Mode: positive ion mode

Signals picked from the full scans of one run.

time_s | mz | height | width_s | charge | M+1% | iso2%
198 | 114.973 | 1.5e1 | 7 | - | - | -
198 | 158.004 | 2.9e1 | 4 | - | - | -
199 | 128.951 | 4.4e1 | 9 | - | - | -
199 | 158.964 | 6.6e1 | 7 | - | - | -
201 | 757.211 | 7.4e1 | 2 | - | - | -
201 | 265.149 | 5.0e1 | 3 | - | - | -
202 | 141.963 | 3.3e1 | 4 | - | - | -
203 | 599.159 | 6.0e1 | 6 | - | - | -
203 | 582.147 | 1.6e1 | 4 | - | - | -
204 | 102.091 | 1.5e1 | 5 | - | - | -
204 | 551.916 | 5.5e1 | 4 | - | - | -
204 | 190.051 | 2.2e1 | 3 | - | - | -
204 | 571.264 | 1.4e1 | 2 | - | - | -
204 | 102.013 | 1.4e1 | 5 | - | - | -
205 | 158.961 | 7.4e1 | 33 | - | - | -
206 | 581.150 | 1.6e1 | 6 | - | - | -
206 | 147.045 | 7.6e1 | 4 | - | - | -
207 | 114.971 | 1.4e1 | 8 | - | - | -
208 | 128.951 | 3.9e1 | 4 | - | - | -
209 | 141.962 | 4.4e1 | 4 | - | - | -
210 | 130.967 | 4.1e1 | 11 | - | - | -
210 | 182.971 | 1.4e1 | 4 | - | - | -
211 | 113.965 | 5.5e1 | 22 | - | - | -
213 | 113.963 | 4.5e1 | 8 | - | - | -
213 | 702.195 | 5.5e1 | 3 | - | - | -
213 | 457.111 | 5.3e1 | 4 | - | - | -
214 | 117.091 | 5.3e1 | 3 | - | - | -
214 | 233.980 | 2.3e1 | 3 | - | - | -
215 | 111.022 | 2.9e1 | 13 | - | - | -
215 | 744.200 | 2.4e1 | 2 | - | - | -
215 | 438.184 | 5.6e1 | 3 | - | - | -
216 | 147.046 | 3.0e1 | 2 | - | - | -
217 | 693.067 | 6.8e1 | 4 | 1 | 32 | -
217 | 1214.188 | 6.8e1 | 3 | - | - | -
217 | 1163.279 | 6.0e1 | 3 | - | - | -
217 | 597.136 | 4.3e1 | 3 | - | - | -
217 | 680.057 | 4.2e1 | 3 | - | - | -
217 | 461.096 | 1.7e1 | 3 | - | - | -
218 | 130.156 | 1.9e1 | 5 | - | - | -
218 | 634.567 | 1.4e1 | 3 | - | - | -
218 | 130.161 | 2.5e1 | 4 | - | - | -
218 | 439.198 | 1.6e1 | 3 | - | - | -
220 | 727.204 | 5.7e1 | 4 | - | - | -
220 | 565.151 | 2.3e1 | 6 | - | - | -
221 | 467.118 | 6.2e1 | 5 | - | - | -
221 | 130.967 | 4.4e1 | 14 | - | - | -
221 | 444.209 | 3.5e1 | 2 | - | - | -
221 | 467.110 | 7.1e1 | 4 | - | - | -
221 | 191.143 | 3.3e1 | 3 | - | - | -
222 | 280.081 | 3.2e1 | 3 | - | - | -
223 | 158.003 | 2.3e1 | 10 | - | - | -
223 | 255.116 | 2.1e1 | 4 | - | - | -
223 | 243.050 | 2.0e1 | 3 | - | - | -
224 | 113.965 | 5.4e1 | 11 | - | - | -
224 | 437.191 | 6.6e1 | 5 | - | - | -
224 | 141.960 | 4.2e1 | 15 | - | - | -
224 | 128.951 | 4.0e1 | 17 | - | - | -
225 | 186.957 | 2.5e1 | 9 | - | - | -
226 | 408.179 | 6.8e1 | 4 | - | - | -
226 | 245.187 | 3.7e1 | 3 | - | - | -
228 | 318.032 | 2.1e1 | 5 | - | - | -
228 | 451.110 | 1.9e1 | 3 | - | - | -
228 | 1163.288 | 7.7e1 | 4 | 1 | 37 | 14
228 | 680.062 | 5.0e1 | 6 | - | - | -
228 | 461.102 | 2.9e1 | 3 | - | - | -
228 | 332.214 | 1.8e1 | 3 | - | - | -
229 | 564.138 | 7.7e1 | 6 | - | - | -
229 | 597.145 | 7.6e1 | 8 | - | - | -
229 | 607.600 | 6.1e1 | 3 | - | - | -
229 | 635.061 | 5.4e1 | 5 | - | - | -
229 | 1794.363 | 4.8e1 | 3 | - | - | -
229 | 681.080 | 4.8e1 | 5 | - | - | -
229 | 338.545 | 3.3e1 | 3 | - | - | -
229 | 1797.344 | 1.9e1 | 3 | - | - | -
229 | 603.123 | 4.6e1 | 8 | - | - | -
229 | 1218.211 | 2.4e1 | 4 | - | - | -
230 | 724.044 | 2.8e1 | 4 | - | - | -
230 | 629.133 | 2.0e1 | 4 | - | - | -
230 | 473.252 | 2.8e1 | 3 | - | - | -
230 | 604.140 | 2.2e1 | 4 | - | - | -
231 | 318.037 | 2.2e1 | 5 | - | - | -
232 | 634.056 | 6.8e1 | 6 | - | - | -
232 | 158.962 | 5.7e1 | 5 | - | - | -
232 | 1216.201 | 3.7e1 | 4 | - | - | -
233 | 635.067 | 5.0e1 | 4 | - | - | -
233 | 1709.429 | 4.3e1 | 3 | 1 | 88 | -
233 | 600.593 | 2.1e1 | 4 | - | - | -
233 | 986.297 | 1.8e1 | 3 | - | - | -
234 | 592.602 | 2.8e1 | 2 | - | - | -
235 | 177.054 | 2.9e1 | 4 | - | - | -
235 | 524.153 | 3.7e1 | 2 | - | - | -
236 | 209.151 | 5.0e1 | 3 | - | - | -
236 | 635.114 | 2.5e1 | 4 | - | - | -
236 | 615.152 | 6.4e1 | 3 | - | - | -
236 | 633.138 | 5.0e1 | 3 | - | - | -
236 | 613.436 | 4.6e1 | 4 | - | - | -
236 | 667.081 | 3.9e1 | 4 | - | - | -
237 | 611.382 | 2.1e1 | 2 | - | - | -
237 | 263.144 | 1.4e1 | 4 | - | - | -
238 | 788.207 | 2.2e1 | 4 | - | - | -
239 | 640.273 | 4.6e1 | 3 | - | - | -
239 | 128.951 | 3.0e1 | 6 | - | - | -
239 | 111.020 | 2.7e1 | 9 | - | - | -
240 | 113.967 | 5.1e1 | 9 | - | - | -
242 | 191.143 | 4.7e1 | 3 | - | - | -
242 | 186.955 | 1.8e1 | 6 | - | - | -
242 | 141.958 | 3.8e1 | 17 | - | - | -
243 | 416.233 | 2.0e1 | 4 | - | - | -
243 | 561.029 | 1.3e1 | 2 | - | - | -
244 | 664.070 | 4.3e1 | 4 | - | - | -
244 | 603.093 | 3.4e1 | 2 | - | - | -
244 | 666.085 | 2.0e1 | 3 | - | - | -
244 | 1184.203 | 5.9e1 | 2 | - | - | -
244 | 591.603 | 4.4e1 | 3 | - | - | -
244 | 592.603 | 4.2e1 | 2 | - | - | -
244 | 1749.347 | 3.0e1 | 3 | - | - | -
244 | 708.058 | 2.5e1 | 4 | - | - | -
244 | 330.555 | 2.2e1 | 4 | - | - | -
244 | 589.120 | 1.5e1 | 2 | - | - | -
245 | 566.843 | 5.1e1 | 3 | - | - | -
245 | 568.799 | 3.7e1 | 3 | - | - | -
245 | 1152.259 | 2.6e1 | 3 | - | - | -
246 | 582.141 | 1.6e1 | 5 | - | - | -
246 | 701.087 | 5.3e1 | 3 | - | - | -
247 | 434.013 | 7.6e1 | 4 | - | - | -
247 | 304.164 | 4.7e1 | 3 | - | - | -
247 | 481.984 | 2.4e1 | 4 | - | - | -
247 | 422.048 | 2.1e1 | 4 | - | - | -
247 | 581.154 | 3.6e1 | 8 | - | - | -
248 | 431.093 | 7.4e1 | 2 | - | - | -
248 | 322.173 | 4.4e1 | 4 | - | - | -
248 | 481.094 | 2.7e1 | 5 | - | - | -
249 | 151.037 | 6.8e1 | 3 | - | - | -
249 | 375.126 | 2.2e1 | 4 | - | - | -
250 | 603.108 | 4.4e1 | 6 | - | - | -
250 | 642.259 | 2.5e1 | 2 | - | - | -
250 | 618.067 | 7.0e1 | 4 | - | - | -
250 | 592.107 | 6.6e1 | 3 | - | - | -
250 | 587.129 | 6.5e1 | 4 | 1 | 32 | -
250 | 1185.222 | 3.2e1 | 3 | - | - | -
250 | 141.055 | 3.1e1 | 2 | - | - | -
250 | 330.551 | 2.6e1 | 6 | - | - | -
250 | 621.067 | 1.6e1 | 3 | - | - | -
251 | 1693.437 | 6.4e1 | 3 | - | - | -
251 | 591.603 | 3.7e1 | 4 | - | - | -
251 | 592.601 | 3.0e1 | 3 | - | - | -
251 | 593.123 | 3.0e1 | 5 | - | - | -
251 | 589.093 | 1.8e1 | 4 | - | - | -
251 | 618.563 | 1.9e1 | 3 | - | - | -
251 | 529.134 | 1.8e1 | 5 | - | - | -
251 | 594.145 | 1.8e1 | 4 | - | - | -
252 | 594.127 | 2.2e1 | 6 | - | - | -
252 | 159.102 | 2.8e1 | 3 | - | - | -
252 | 199.056 | 2.0e1 | 3 | - | - | -
252 | 558.251 | 1.5e1 | 3 | - | - | -
253 | 484.226 | 3.8e1 | 2 | - | - | -
253 | 141.958 | 3.3e1 | 7 | - | - | -
253 | 607.122 | 1.5e1 | 2 | - | - | -
254 | 177.053 | 5.3e1 | 3 | - | - | -
254 | 757.214 | 3.4e1 | 4 | - | - | -
255 | 130.964 | 3.7e1 | 6 | - | - | -
256 | 235.550 | 6.6e1 | 2 | - | - | -
256 | 237.190 | 6.2e1 | 4 | - | - | -
257 | 449.113 | 4.1e1 | 6 | - | - | -
258 | 529.031 | 3.5e1 | 3 | - | - | -
258 | 617.146 | 7.0e1 | 4 | 1 | 33 | -
258 | 633.117 | 3.9e1 | 4 | - | - | -
258 | 1213.276 | 3.6e1 | 3 | - | - | -
259 | 1244.243 | 3.5e1 | 4 | - | - | -
260 | 577.150 | 4.5e1 | 4 | - | - | -
261 | 338.084 | 2.8e1 | 4 | - | - | -
261 | 209.081 | 1.5e1 | 4 | - | - | -
262 | 593.143 | 4.3e1 | 7 | - | - | -
262 | 141.959 | 4.1e1 | 6 | - | - | -
262 | 815.216 | 2.8e1 | 3 | - | - | -
262 | 741.182 | 5.0e1 | 5 | - | - | -
262 | 130.971 | 4.2e1 | 4 | - | - | -
262 | 186.956 | 2.4e1 | 6 | - | - | -
262 | 102.092 | 1.5e1 | 3 | - | - | -
262 | 102.012 | 1.4e1 | 7 | - | - | -
263 | 741.198 | 6.4e1 | 3 | 1 | 59 | -
263 | 128.955 | 3.6e1 | 4 | - | - | -
264 | 811.101 | 7.4e1 | 3 | - | - | -
264 | 105.034 | 6.0e1 | 2 | - | - | -
264 | 779.168 | 4.6e1 | 2 | - | - | -
264 | 536.223 | 2.9e1 | 4 | - | - | -
264 | 813.110 | 2.3e1 | 4 | - | - | -
264 | 518.222 | 1.6e1 | 3 | - | - | -
264 | 773.205 | 3.3e1 | 3 | - | - | -
264 | 800.157 | 1.9e1 | 3 | - | - | -
265 | 1382.366 | 2.9e1 | 3 | - | - | -
265 | 110.017 | 1.4e1 | 7 | - | - | -
265 | 841.114 | 6.5e1 | 4 | - | - | -
265 | 623.120 | 5.3e1 | 5 | - | - | -
265 | 647.150 | 4.4e1 | 3 | 1 | 33 | -
265 | 809.177 | 3.3e1 | 3 | - | - | -
265 | 664.077 | 2.8e1 | 5 | - | - | -
266 | 1411.360 | 7.9e1 | 3 | 1 | 71 | -
266 | 665.085 | 2.9e1 | 4 | - | - | -
266 | 785.180 | 6.2e1 | 5 | - | - | -
266 | 464.125 | 5.0e1 | 4 | - | - | -
266 | 1302.252 | 4.7e1 | 3 | - | - | -
266 | 1465.269 | 3.5e1 | 3 | - | - | -
266 | 803.175 | 2.4e1 | 4 | - | - | -
266 | 540.239 | 1.9e1 | 3 | - | - | -
267 | 840.126 | 3.1e1 | 5 | - | - | -
268 | 339.071 | 3.8e1 | 6 | - | - | -
268 | 580.165 | 2.6e1 | 4 | - | - | -
269 | 581.140 | 2.7e1 | 4 | - | - | -
269 | 578.142 | 1.7e1 | 4 | - | - | -
270 | 737.065 | 6.0e1 | 5 | 3 | 73 | -
270 | 736.742 | 4.9e1 | 5 | 3 | 133 | -
270 | 128.951 | 3.8e1 | 17 | - | - | -
270 | 497.223 | 2.3e1 | 4 | - | - | -
270 | 611.146 | 6.4e1 | 6 | - | - | -
270 | 577.158 | 4.9e1 | 5 | - | - | -
270 | 484.242 | 4.3e1 | 4 | - | - | -
270 | 772.223 | 3.8e1 | 4 | - | - | -
271 | 612.157 | 2.1e1 | 10 | - | - | -
272 | 130.967 | 4.3e1 | 35 | - | - | -
272 | 186.956 | 2.8e1 | 13 | - | - | -
272 | 716.126 | 3.7e1 | 4 | - | - | -
272 | 597.168 | 2.8e1 | 4 | - | - | -
272 | 111.016 | 2.7e1 | 5 | - | - | -
272 | 668.121 | 2.0e1 | 3 | - | - | -
272 | 177.056 | 1.6e1 | 2 | - | - | -
274 | 158.001 | 3.2e1 | 16 | - | - | -
274 | 435.125 | 2.5e1 | 4 | - | - | -
274 | 147.042 | 2.0e1 | 3 | - | - | -
274 | 112.014 | 1.6e1 | 6 | - | - | -
276 | 789.194 | 3.5e1 | 4 | - | - | -
276 | 143.117 | 1.8e1 | 3 | - | - | -
277 | 515.131 | 2.1e1 | 3 | - | - | -
278 | 370.243 | 6.9e1 | 3 | - | - | -
278 | 163.133 | 4.0e1 | 3 | - | - | -
278 | 141.962 | 3.8e1 | 8 | - | - | -
278 | 111.019 | 3.4e1 | 16 | - | - | -
279 | 611.159 | 4.5e1 | 6 | - | - | -
279 | 107.069 | 1.6e1 | 4 | - | - | -
279 | 647.304 | 1.4e1 | 4 | - | - | -
279 | 639.142 | 1.4e1 | 3 | - | - | -
280 | 137.061 | 7.7e1 | 3 | - | - | -
280 | 543.176 | 5.2e1 | 4 | - | - | -
280 | 141.958 | 4.2e1 | 12 | - | - | -
280 | 526.089 | 1.7e1 | 4 | - | - | -
280 | 559.153 | 5.5e1 | 2 | - | - | -
280 | 468.234 | 2.5e1 | 4 | - | - | -
280 | 112.018 | 1.9e1 | 3 | - | - | -
281 | 756.171 | 1.4e1 | 6 | - | - | -
282 | 313.142 | 6.0e1 | 4 | - | - | -
283 | 522.193 | 3.1e1 | 5 | - | - | -
283 | 289.991 | 1.9e1 | 4 | - | - | -
284 | 102.013 | 1.6e1 | 4 | - | - | -
284 | 557.167 | 5.4e1 | 3 | - | - | -
284 | 158.003 | 2.8e1 | 13 | - | - | -
285 | 963.263 | 2.0e1 | 4 | - | - | -
285 | 128.951 | 4.3e1 | 13 | - | - | -
285 | 316.044 | 2.1e1 | 4 | - | - | -
286 | 344.259 | 2.8e1 | 5 | - | - | -
286 | 177.061 | 1.5e1 | 7 | - | - | -
286 | 111.021 | 3.1e1 | 5 | - | - | -
286 | 145.930 | 1.4e1 | 8 | - | - | -
287 | 787.212 | 3.4e1 | 5 | - | - | -
287 | 325.108 | 1.7e1 | 3 | - | - | -
290 | 394.196 | 1.4e1 | 3 | - | - | -
290 | 758.018 | 4.5e1 | 4 | - | - | -
290 | 207.065 | 3.1e1 | 2 | - | - | -
290 | 112.011 | 1.4e1 | 5 | - | - | -
291 | 815.186 | 2.8e1 | 3 | - | - | -
291 | 1601.396 | 4.2e1 | 3 | - | - | -
291 | 1625.334 | 3.8e1 | 4 | - | - | -
291 | 833.216 | 3.7e1 | 2 | - | - | -
291 | 857.125 | 2.3e1 | 4 | - | - | -
292 | 823.189 | 4.3e1 | 3 | - | - | -
292 | 1572.416 | 6.2e1 | 3 | - | - | -
292 | 147.044 | 5.5e1 | 4 | - | - | -
292 | 1596.338 | 3.0e1 | 2 | - | - | -
292 | 398.050 | 1.5e1 | 3 | - | - | -
292 | 1295.340 | 1.5e1 | 2 | - | - | -
292 | 1535.301 | 1.4e1 | 3 | - | - | -
293 | 1511.401 | 4.8e1 | 3 | - | - | -
293 | 1564.316 | 4.4e1 | 3 | - | - | -
293 | 1264.340 | 4.2e1 | 3 | - | - | -
294 | 793.183 | 5.1e1 | 3 | - | - | -
294 | 1594.326 | 5.1e1 | 4 | - | - | -
294 | 624.271 | 2.7e1 | 9 | - | - | -
294 | 413.056 | 2.6e1 | 4 | - | - | -
294 | 414.072 | 2.1e1 | 4 | - | - | -
294 | 141.961 | 4.1e1 | 10 | - | - | -
295 | 510.132 | 2.5e1 | 4 | - | - | -
296 | 729.337 | 1.4e1 | 3 | - | - | -
296 | 463.119 | 7.4e1 | 3 | - | - | -
296 | 186.962 | 2.0e1 | 5 | - | - | -
297 | 207.065 | 7.4e1 | 3 | - | - | -
297 | 112.014 | 1.8e1 | 8 | - | - | -
298 | 567.168 | 7.1e1 | 3 | - | - | -
299 | 182.191 | 5.7e1 | 3 | - | - | -
299 | 355.113 | 5.5e1 | 5 | - | - | -
299 | 157.997 | 2.3e1 | 4 | - | - | -
300 | 991.269 | 1.7e1 | 4 | - | - | -
300 | 594.266 | 5.8e1 | 6 | - | - | -
300 | 111.018 | 3.8e1 | 14 | - | - | -
300 | 596.161 | 3.2e1 | 6 | - | - | -
300 | 690.188 | 2.4e1 | 3 | - | - | -
300 | 110.018 | 1.8e1 | 7 | - | - | -
301 | 128.949 | 4.4e1 | 4 | - | - | -
301 | 113.964 | 6.6e1 | 22 | - | - | -
302 | 570.308 | 4.6e1 | 4 | - | - | -
302 | 531.156 | 1.5e1 | 5 | - | - | -
302 | 738.107 | 4.4e1 | 3 | - | - | -
303 | 209.153 | 7.0e1 | 3 | - | - | -
303 | 701.161 | 5.0e1 | 4 | - | - | -
303 | 625.264 | 1.9e1 | 4 | - | - | -
303 | 111.979 | 1.4e1 | 12 | - | - | -
304 | 131.084 | 2.2e1 | 3 | - | - | -
305 | 186.958 | 3.0e1 | 4 | - | - | -
305 | 596.276 | 3.0e1 | 5 | - | - | -
305 | 589.195 | 5.1e1 | 4 | - | - | -
305 | 111.983 | 1.9e1 | 7 | - | - | -
306 | 112.017 | 1.6e1 | 6 | - | - | -
307 | 130.967 | 4.9e1 | 26 | - | - | -
308 | 351.071 | 3.5e1 | 5 | - | - | -
308 | 127.039 | 1.8e1 | 3 | - | - | -
308 | 787.202 | 6.0e1 | 4 | - | - | -
308 | 551.178 | 4.2e1 | 3 | - | - | -
308 | 552.254 | 3.2e1 | 6 | - | - | -
308 | 177.056 | 2.7e1 | 4 | - | - | -
309 | 787.193 | 6.7e1 | 6 | - | - | -
309 | 115.964 | 1.4e1 | 13 | - | - | -
310 | 130.008 | 1.6e1 | 8 | - | - | -
311 | 594.262 | 3.8e1 | 7 | - | - | -
311 | 158.000 | 2.7e1 | 5 | - | - | -
312 | 742.189 | 3.2e1 | 2 | - | - | -
313 | 341.139 | 2.4e1 | 3 | - | - | -
314 | 565.156 | 1.9e1 | 4 | - | - | -
314 | 357.129 | 6.9e1 | 3 | - | - | -
314 | 761.228 | 2.1e1 | 3 | - | - | -
314 | 786.196 | 1.7e1 | 4 | - | - | -
315 | 186.953 | 2.9e1 | 10 | - | - | -
315 | 401.163 | 3.9e1 | 5 | - | - | -
316 | 550.236 | 3.4e1 | 7 | - | - | -
316 | 123.045 | 2.2e1 | 4 | - | - | -
316 | 802.209 | 1.6e1 | 4 | - | - | -
316 | 128.948 | 3.6e1 | 5 | - | - | -
316 | 857.168 | 3.0e1 | 3 | - | - | -
316 | 877.159 | 2.9e1 | 3 | - | - | -
317 | 149.026 | 2.4e1 | 4 | - | - | -
317 | 111.987 | 1.5e1 | 7 | - | - | -
318 | 588.075 | 7.3e1 | 4 | - | - | -
318 | 1351.321 | 5.0e1 | 3 | - | - | -
318 | 1041.186 | 3.2e1 | 3 | - | - | -
318 | 1007.246 | 2.0e1 | 4 | - | - | -
318 | 592.051 | 5.7e1 | 4 | - | - | -
318 | 731.240 | 1.5e1 | 2 | - | - | -
319 | 1530.279 | 4.8e1 | 3 | - | - | -
319 | 590.075 | 2.7e1 | 5 | - | - | -
319 | 130.005 | 1.5e1 | 4 | - | - | -
319 | 354.093 | 6.5e1 | 4 | - | - | -
319 | 522.243 | 4.4e1 | 4 | - | - | -
319 | 689.203 | 2.8e1 | 5 | - | - | -
319 | 1321.275 | 2.4e1 | 3 | - | - | -
319 | 999.216 | 2.3e1 | 4 | - | - | -
319 | 898.122 | 1.9e1 | 4 | - | - | -
319 | 636.027 | 1.6e1 | 2 | - | - | -
320 | 955.250 | 7.5e1 | 4 | - | - | -
320 | 215.185 | 4.3e1 | 2 | - | - | -
320 | 469.042 | 3.8e1 | 3 | - | - | -
321 | 301.071 | 2.6e1 | 4 | - | - | -
321 | 515.141 | 3.5e1 | 4 | - | - | -
321 | 801.210 | 3.4e1 | 3 | - | - | -
321 | 730.191 | 1.4e1 | 3 | - | - | -
322 | 891.172 | 1.3e1 | 3 | - | - | -
322 | 351.069 | 5.9e1 | 4 | - | - | -
322 | 799.153 | 4.5e1 | 4 | - | - | -
323 | 130.966 | 5.1e1 | 14 | - | - | -
323 | 141.960 | 4.2e1 | 8 | - | - | -
324 | 815.195 | 3.1e1 | 3 | - | - | -
324 | 817.207 | 1.8e1 | 3 | - | - | -
325 | 520.233 | 4.7e1 | 7 | - | - | -
325 | 836.258 | 3.3e1 | 2 | - | - | -
325 | 110.017 | 1.6e1 | 6 | - | - | -
326 | 347.075 | 2.6e1 | 4 | - | - | -
327 | 186.955 | 3.8e1 | 11 | - | - | -
328 | 720.212 | 4.8e1 | 2 | - | - | -
328 | 660.197 | 4.4e1 | 2 | - | - | -
328 | 685.177 | 3.3e1 | 5 | - | - | -
328 | 154.994 | 1.8e1 | 6 | - | - | -
329 | 283.155 | 7.3e1 | 4 | - | - | -
329 | 491.120 | 4.0e1 | 2 | 1 | 46 | -
329 | 392.254 | 3.2e1 | 2 | - | - | -
329 | 102.013 | 2.2e1 | 9 | - | - | -
330 | 130.010 | 1.4e1 | 10 | - | - | -
331 | 963.257 | 3.5e1 | 3 | 1 | 47 | -
332 | 771.208 | 5.9e1 | 5 | - | - | -
332 | 747.214 | 3.0e1 | 4 | - | - | -
332 | 756.236 | 2.8e1 | 4 | - | - | -
332 | 671.183 | 5.4e1 | 3 | - | - | -
332 | 714.190 | 5.1e1 | 4 | - | - | -
332 | 775.179 | 3.4e1 | 3 | - | - | -
333 | 759.193 | 6.5e1 | 4 | 1 | 52 | -
